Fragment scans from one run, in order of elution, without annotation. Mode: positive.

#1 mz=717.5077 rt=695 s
(184.0730 999) (215.1486 255) (577.5192 223) (505.3339 221) (175.1328 204) (244.1681 182) (679.4573 153) (233.1754 147) (273.1892 140) (302.2075 135) (186.1219 134) (157.1018 130) (389.2497 118) (99.0769 117) (117.0889 109) (578.5251 109) (715.4942 109) (87.0402 100) (331.2280 100) (347.2551 100) (159.1423 99) (715.5483 99) (447.2943 94) (563.3815 94) (81.0289 86) (185.0724 86) (360.2489 86) (101.0916 82)

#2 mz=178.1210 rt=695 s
(178.1250 999) (119.0483 110) (102.9467 50)

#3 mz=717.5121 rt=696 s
(184.0729 999) (117.0898 331) (577.5174 322) (273.1884 251) (302.7112 250) (215.1443 246) (244.1697 210) (302.2068 203) (331.2226 201) (389.2507 188) (186.1216 170) (505.3315 170) (563.3770 168) (175.1317 159) (157.1191 156) (679.4609 136) (447.2983 109) (715.4938 104) (233.1702 99) (255.1541 96) (621.4218 96) (714.5576 94) (715.5895 91) (235.1651 90) (99.0786 88) (578.5264 82) (371.2413 80) (115.0729 77)

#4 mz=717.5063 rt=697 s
(184.0720 999) (186.1246 342) (715.5152 237) (302.2109 228) (389.2493 219) (215.1429 195) (244.1660 195) (117.0897 193) (577.5135 177) (563.3782 171) (331.2244 163) (273.1887 159) (233.1770 145) (157.1036 127) (578.5233 125) (505.3311 121) (175.1325 119) (714.5287 115) (81.0290 108) (185.0775 105) (99.0798 80) (133.0985 78) (680.4598 76) (679.4647 75) (714.4996 74) (101.0939 71) (309.2242 71) (447.2870 68)

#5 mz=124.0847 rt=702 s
(124.0855 999) (80.0447 13) (122.0742 13)

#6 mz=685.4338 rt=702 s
(685.4354 999) (683.4885 38) (683.5448 37) (184.0706 33) (682.5476 27) (665.4539 19) (346.2459 14) (681.5568 14) (327.0854 11) (682.6140 11) (325.2762 10) (495.2726 10) (608.3843 9) (613.4055 9) (621.4470 9) (339.2849 8) (547.5244 8) (683.8149 8) (528.7626 8) (388.2909 8) (415.3184 8) (654.4568 8) (669.4625 8) (184.1154 7) (388.0249 7) (598.4318 7) (622.4445 7) (667.4849 7)

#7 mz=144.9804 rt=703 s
(121.9640 999) (144.9802 837) (131.9597 180) (123.9609 108)

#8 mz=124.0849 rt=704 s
(124.0857 999) (83.0583 64) (115.9627 21)

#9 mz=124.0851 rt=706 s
(124.0847 999) (115.9607 42) (83.0562 20) (107.0571 13)

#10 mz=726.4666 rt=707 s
(184.0723 999) (685.4354 981) (686.4396 474) (687.4389 81) (124.9985 55) (363.2869 29) (185.0772 25) (724.5127 22)

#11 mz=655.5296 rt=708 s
(655.5268 999) (653.5185 124) (653.4372 106) (653.4739 89) (652.4637 80) (617.5525 80) (652.5077 65) (123.1147 42) (346.2438 39) (306.2570 32) (423.1624 31) (571.5152 31) (344.2334 29) (247.1298 28) (152.0671 28) (233.1783 27) (607.5413 27) (179.1054 26) (529.5039 26) (653.2737 26) (253.1037 25) (391.1911 25) (637.4400 25) (208.1308 24) (652.5844 24) (189.0873 24) (266.2996 24) (652.3690 24)

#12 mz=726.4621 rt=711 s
(184.0722 999) (685.4346 596) (686.4355 221) (687.4457 47) (86.0937 35) (124.9979 30) (185.0749 25)

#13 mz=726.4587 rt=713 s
(184.0724 999) (685.4354 488) (686.4369 222) (687.4426 38) (124.9976 33)

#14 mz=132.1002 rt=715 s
(86.0923 999) (132.0995 665) (123.9615 86) (103.9571 77) (115.9636 70) (120.0267 58) (121.9605 52)

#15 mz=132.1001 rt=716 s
(86.0939 999) (132.0989 627) (121.9624 344) (111.0194 112) (87.0980 94) (115.9636 90) (106.0102 57) (112.0216 45) (126.9674 26)

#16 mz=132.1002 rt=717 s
(86.0936 999) (121.9655 659) (132.1000 648) (111.0196 200) (123.9624 91) (87.0988 82)

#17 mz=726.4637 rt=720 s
(184.0720 999) (685.4335 730) (686.4370 342) (687.4402 59) (124.9973 51) (185.0760 22)

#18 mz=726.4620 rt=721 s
(184.0723 999) (685.4357 797) (686.4359 323) (687.4427 71) (124.9961 36) (185.0775 22)

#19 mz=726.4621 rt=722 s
(184.0726 999) (685.4366 996) (686.4387 461) (687.4442 81) (124.9974 42) (688.4490 27) (685.3613 24)

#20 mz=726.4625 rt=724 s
(685.4365 999) (184.0723 909) (686.4410 456) (687.4379 123) (124.9978 48) (185.0749 22) (723.5672 20)

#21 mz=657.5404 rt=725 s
(655.5270 999) (657.5441 843) (654.5109 46) (439.2059 32)

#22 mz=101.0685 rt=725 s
(101.0684 999) (98.0053 255) (98.1063 118) (88.9980 100)

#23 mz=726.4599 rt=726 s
(685.4352 999) (184.0724 562) (686.4408 510) (687.4428 98) (124.9974 27) (724.5186 22)

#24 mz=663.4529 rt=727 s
(663.4563 999) (495.2676 621) (551.3279 500) (607.3895 418) (439.2043 404) (661.4941 403) (660.5136 353) (660.5417 253) (383.1416 236) (440.2054 176) (661.5370 175) (608.3876 142) (496.2637 122) (552.3292 109) (307.2639 98) (307.1178 89) (497.2732 89) (659.5430 86) (305.2467 84) (327.0768 78) (520.5173 76) (574.5135 69) (607.3369 69) (264.2698 66) (627.5164 62) (342.2197 61) (522.4850 59) (525.4318 59)

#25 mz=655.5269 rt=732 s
(655.5259 999) (652.5095 43) (653.4936 40) (355.2596 40) (223.1294 36) (618.5507 32) (617.5527 29) (279.2202 25) (371.2536 20) (636.5971 20) (346.2476 19) (261.2196 19) (591.4663 19) (147.1190 18) (310.2876 18) (320.2302 18) (161.1415 17) (233.2218 17) (419.4030 16) (640.5034 16) (179.1485 15) (309.2711 15) (423.3855 15) (634.4827 15) (325.2604 15) (553.4719 15) (345.2360 15) (193.1206 14)

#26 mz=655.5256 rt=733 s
(655.5267 999) (653.5056 69) (618.5422 37) (617.5323 26) (639.5298 24) (279.2326 22) (221.1266 22) (642.5612 22) (508.4624 21) (263.2459 18) (346.2405 17) (603.4776 17) (243.1690 17) (621.5063 17) (83.0852 16) (93.0557 16) (438.2980 16) (137.0968 16) (147.1173 16) (345.2466 16) (411.3240 16) (557.4290 16) (195.0983 15) (534.5088 15) (653.3855 15) (213.1624 15) (652.4623 15) (566.5248 14)

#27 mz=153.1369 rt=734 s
(153.1376 999) (135.0784 35)

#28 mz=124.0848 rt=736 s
(124.0848 999) (83.0599 13) (85.0224 8)

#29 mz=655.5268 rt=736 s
(655.5266 999) (653.5069 101) (652.4841 36) (618.5504 32) (346.2426 28) (617.5461 27) (478.3417 24) (653.4108 24) (589.4919 20) (219.1424 19) (255.2106 18) (269.2421 18) (213.1630 17) (259.2021 17) (285.2580 17) (291.1946 17) (359.2577 17) (317.2119 16) (331.3179 16) (185.1337 16) (307.1247 16) (415.3132 16) (355.2659 15) (652.9798 15) (211.0299 15) (309.2751 15) (190.1723 14) (343.2579 14)

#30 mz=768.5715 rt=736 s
(184.0728 999) (185.0765 78) (766.5695 71) (627.5350 61) (101.0678 57) (124.9998 42) (628.5349 39) (341.3047 30) (146.9819 25) (764.5325 24) (175.1349 24) (137.1083 21) (765.5586 21)

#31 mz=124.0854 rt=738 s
(124.0856 999) (83.0555 16)

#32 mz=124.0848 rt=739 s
(124.0845 999) (101.9466 23) (85.0270 17)

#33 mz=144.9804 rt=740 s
(121.9638 999) (144.9804 837) (131.9600 206) (123.9625 117) (133.9584 26) (122.9676 23)

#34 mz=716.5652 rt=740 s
(264.2684 999) (184.0723 787) (698.5568 494) (536.5040 429) (518.4949 235) (252.2680 205) (265.2715 173) (577.5208 157) (282.2801 136) (699.5523 135) (519.4963 119) (537.5026 118) (506.4904 84) (578.5125 84) (716.5630 76) (520.5118 53) (714.5399 52) (700.5587 52) (554.5107 36) (254.2453 34) (339.2880 33) (135.1174 30) (253.2770 27) (283.2819 27) (714.4052 27) (109.0980 26) (272.2655 25) (124.9970 23)

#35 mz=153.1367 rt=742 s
(153.1386 999) (95.0622 124) (125.0886 49)

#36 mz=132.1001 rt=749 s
(86.0934 999) (132.0992 295) (87.0948 126) (121.9610 103) (109.0152 88) (123.9573 65)

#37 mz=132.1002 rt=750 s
(86.0940 999) (121.9652 571) (132.0999 440) (97.0060 80) (123.9478 47)

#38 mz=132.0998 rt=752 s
(86.0929 999) (132.1003 885) (121.9649 878) (107.0089 106) (88.0034 83) (123.9619 83) (126.9675 73) (122.9607 66) (130.0275 63) (97.0060 53)

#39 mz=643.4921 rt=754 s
(643.4945 999) (641.4775 482) (641.5356 76) (640.5434 71) (640.4594 67) (363.2509 46) (623.4613 46) (622.6239 40) (262.2479 39) (425.2624 38) (641.6142 35) (203.1038 32) (336.2249 32) (624.6059 32) (149.1310 30) (625.4693 29) (626.1997 29) (343.2308 28) (364.2321 28) (627.6446 28) (313.2038 27) (616.0149 27) (627.4918 27) (640.5978 26) (215.0163 25) (327.1445 25) (300.2910 24) (319.2208 24)

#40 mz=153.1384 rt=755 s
(153.1377 999) (83.9738 29)

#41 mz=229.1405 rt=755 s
(229.1391 999) (211.1234 191) (86.0677 148) (163.9685 139) (186.9771 122) (200.1138 113) (227.1104 113) (149.0668 104) (201.0721 104) (214.9902 100) (188.1025 96) (188.9298 87) (145.9483 74) (184.0854 65) (164.9611 56)

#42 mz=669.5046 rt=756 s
(669.5067 999) (667.4877 384) (666.4804 120) (666.5312 96) (648.6211 72) (666.6358 72) (307.2224 67) (194.1262 64) (264.2486 59) (341.1549 57) (350.2809 53) (349.2935 50) (667.5822 50) (175.0175 49) (247.1682 49) (667.6322 47) (262.1469 46) (412.3180 46) (667.4034 46) (167.0694 44) (264.1701 44) (401.3923 44) (129.0891 43) (346.2382 43) (377.2998 43) (650.6205 43) (190.1700 41) (275.1944 41)

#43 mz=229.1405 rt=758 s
(229.1431 999) (119.9718 188) (188.0725 126) (154.0467 113) (101.9628 100) (173.0900 87) (145.9538 52)

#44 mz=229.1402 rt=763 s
(229.1430 999) (123.0462 100) (163.9683 100) (213.1283 95) (163.9493 89) (189.1434 86) (133.1447 80) (198.9834 77) (189.1117 71) (186.9843 68) (149.0722 65) (201.1343 59) (188.1049 53) (181.9776 50) (179.0091 38) (214.0981 32)

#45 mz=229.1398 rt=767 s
(229.1388 999) (211.1241 306) (201.1031 113) (187.1069 109) (148.0796 101) (124.0839 76) (163.9676 67)

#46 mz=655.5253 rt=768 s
(655.5294 999) (653.5113 158) (652.4925 58) (653.4122 29) (619.5638 27) (652.5424 25) (309.2844 23) (618.5507 23) (653.7744 20) (652.4413 19) (346.2441 18) (542.4259 17) (391.1916 15) (455.8970 15) (635.4714 15) (249.1317 14) (263.2316 14) (131.0836 14) (560.6384 13) (571.5047 13) (105.0399 13) (175.1471 13) (275.1689 13) (373.2594 13) (569.4972 13) (635.5765 13) (345.2382 12) (641.5503 12)

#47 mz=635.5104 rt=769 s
(635.5118 999) (633.5101 995) (617.5472 221) (615.5421 216) (526.4742 167) (632.4911 167) (632.5480 160) (618.5435 131) (543.4651 124) (328.2379 120) (330.2487 115) (236.2424 113) (171.1144 110) (95.0814 101) (427.3651 101) (165.1666 99) (177.1671 99) (154.0070 95) (245.1412 95) (396.2728 95) (323.2569 92) (355.2709 86) (263.2380 81) (362.2672 81) (587.5106 77) (599.4893 77) (135.1200 74) (187.1423 74)

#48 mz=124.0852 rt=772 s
(124.0851 999) (83.0574 70) (108.8649 18) (115.9607 14) (105.9526 11) (84.0621 10)

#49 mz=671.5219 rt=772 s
(671.5197 999) (669.5078 430) (668.4906 74) (669.9747 52) (668.5484 39) (263.1625 36) (535.4899 30) (207.1281 28) (265.2523 28) (357.2258 28) (588.5978 28) (564.1409 27) (313.2750 26) (109.0984 24) (274.1747 24) (318.2347 24) (669.6077 24) (364.2605 23) (668.6439 23) (307.1913 23) (534.5158 22) (221.1420 21) (624.4903 21) (335.2260 20) (412.3730 20) (171.1154 20) (355.2577 20) (597.3190 20)

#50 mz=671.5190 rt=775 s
(671.5214 999) (669.5081 355) (263.1595 71) (668.4882 66) (650.6020 58) (364.2534 57) (313.2730 52) (669.9756 49) (669.3766 46) (208.1407 38) (669.5906 38) (119.0818 34) (335.2399 31) (190.1364 30) (147.0928 29) (235.1729 28) (264.2675 27) (525.4659 27) (668.5437 27) (633.5781 26) (668.6153 26) (323.2436 25) (432.3744 25) (251.2346 24) (303.1934 24) (311.3049 24) (365.2619 23) (417.3679 23)

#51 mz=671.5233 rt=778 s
(671.5234 999) (669.5118 287) (668.5099 94) (365.2650 46) (347.2455 43) (313.2677 39) (263.1668 36) (295.2006 36) (668.5607 36) (308.2828 34) (264.2598 33) (266.2793 32) (547.5413 31) (259.1662 30) (364.2846 29) (289.1878 28) (610.9675 28) (661.2574 28) (167.0545 27) (199.1501 27) (304.2367 27) (348.2503 27) (364.2157 27) (265.1661 26) (579.4935 26) (669.4373 26) (249.1381 25) (636.4642 25)

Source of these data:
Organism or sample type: Mus musculus
Instrument: maXis
Run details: antibiotics: none; time: 11 months; strain: C57Bl/6; extract: ethanol-water (9:1); method: reverse phase C18, ESI positive, maXis Impact HD; genotype: Iga knockout; health: NASH, HCC, no IgA; treatment: high-fat diet; material: feces
Study: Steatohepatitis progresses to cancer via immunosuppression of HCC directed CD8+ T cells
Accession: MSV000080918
